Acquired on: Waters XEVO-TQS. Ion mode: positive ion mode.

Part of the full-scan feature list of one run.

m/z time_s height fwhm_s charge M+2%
752.426 367 6.6e6 25 - -
430.329 370 7.3e6 38 - -
562.129 373 6.6e6 44 - -
445.693 373 6.2e6 79 - -
584.917 373 5.9e6 44 - -
606.424 377 8.4e6 136 - -
533.645 377 7.1e6 47 - -
606.488 377 6.4e6 25 - -
539.790 377 6.1e6 32 - -
496.518 377 5.9e6 19 - -
326.113 380 6.4e6 25 - -
138.921 380 5.9e6 38 - -
489.669 383 9.1e6 63 - -
540.622 383 6.4e6 70 - -
326.049 383 6.3e6 89 - -
711.334 383 5.6e6 47 - -
474.498 392 6.5e6 108 - -
430.201 392 5.7e6 25 - -
513.737 399 6.6e6 32 - -
518.090 402 6.6e6 38 - -
628.571 402 6.0e6 28 - -
628.635 402 5.4e6 28 - -
577.620 405 6.6e6 19 - -
515.978 405 6.0e6 19 - -
562.001 405 5.8e6 32 - -
608.088 405 5.8e6 92 - -
608.408 405 5.4e6 32 - -
516.234 405 5.3e6 32 - -
606.360 408 9.0e6 104 - -
496.454 408 6.0e6 41 - -
579.156 408 5.1e6 28 - -
496.134 411 7.6e6 51 - -
326.498 411 6.2e6 22 - -
496.390 411 6.1e6 28 - -
608.216 411 6.0e6 16 - -
496.198 414 7.3e6 25 - -
334.756 414 7.2e6 54 - -
388.464 414 7.0e6 63 - -
362.730 414 5.7e6 47 - -
628.507 414 5.5e6 22 - -
485.764 418 7.6e6 54 - -
562.065 418 7.5e6 79 - -
123.939 418 5.9e6 16 - -
564.242 418 5.8e6 57 - -
711.398 418 5.6e6 38 - -
623.194 418 5.3e6 28 - -
518.474 421 8.1e6 181 - -
326.433 421 7.1e6 70 - -
539.982 421 6.9e6 22 - -
402.611 421 6.5e6 98 - -
474.050 421 5.7e6 19 - -
628.315 424 6.6e6 41 - -
388.016 424 6.2e6 25 - -
628.187 424 6.0e6 57 - -
578.900 427 7.2e6 28 - -
562.129 430 8.4e6 104 - -
584.021 433 9.6e6 85 - -
584.725 433 8.8e6 76 - -
666.912 433 6.5e6 79 - -
387.952 437 6.4e6 35 - -
606.168 440 7.7e6 133 - -
562.001 440 6.4e6 82 - -
606.296 443 7.9e6 98 - -
606.488 443 7.1e6 95 - -
623.131 443 5.4e6 38 - -
608.024 449 6.9e6 112 - -
496.326 449 6.3e6 82 - -
326.113 449 6.0e6 41 - -
798.767 449 6.0e6 32 - -
606.104 449 5.9e6 44 - -
430.393 449 5.7e6 19 - -
535.245 449 5.3e6 28 - -
388.528 449 5.0e6 28 - -
584.085 452 7.5e6 41 - -
520.267 452 7.1e6 16 - -
583.957 452 6.7e6 60 - -
496.582 452 6.3e6 16 - -
696.100 452 5.3e6 19 - -
628.315 459 8.7e6 101 - -
496.262 459 6.9e6 63 - -
401.715 459 6.4e6 73 - -
562.513 462 1.0e7 155 - -
628.443 462 7.3e6 139 - -
562.642 462 6.7e6 57 - -
606.552 465 7.1e6 38 - -
490.693 465 6.2e6 19 - -
430.201 465 5.7e6 32 - -
445.629 465 5.7e6 22 - -
584.533 468 9.6e6 95 - -
518.538 468 7.2e6 54 - -
711.334 468 6.0e6 44 - -
652.382 468 6.0e6 28 - -
607.960 468 5.5e6 25 - -
563.858 471 6.7e6 32 - -
608.408 471 5.7e6 35 - -
652.126 471 5.4e6 22 - -
474.370 475 7.2e6 66 - -
474.434 475 6.3e6 16 - -
517.898 475 5.7e6 28 - -
518.410 478 8.8e6 256 - -
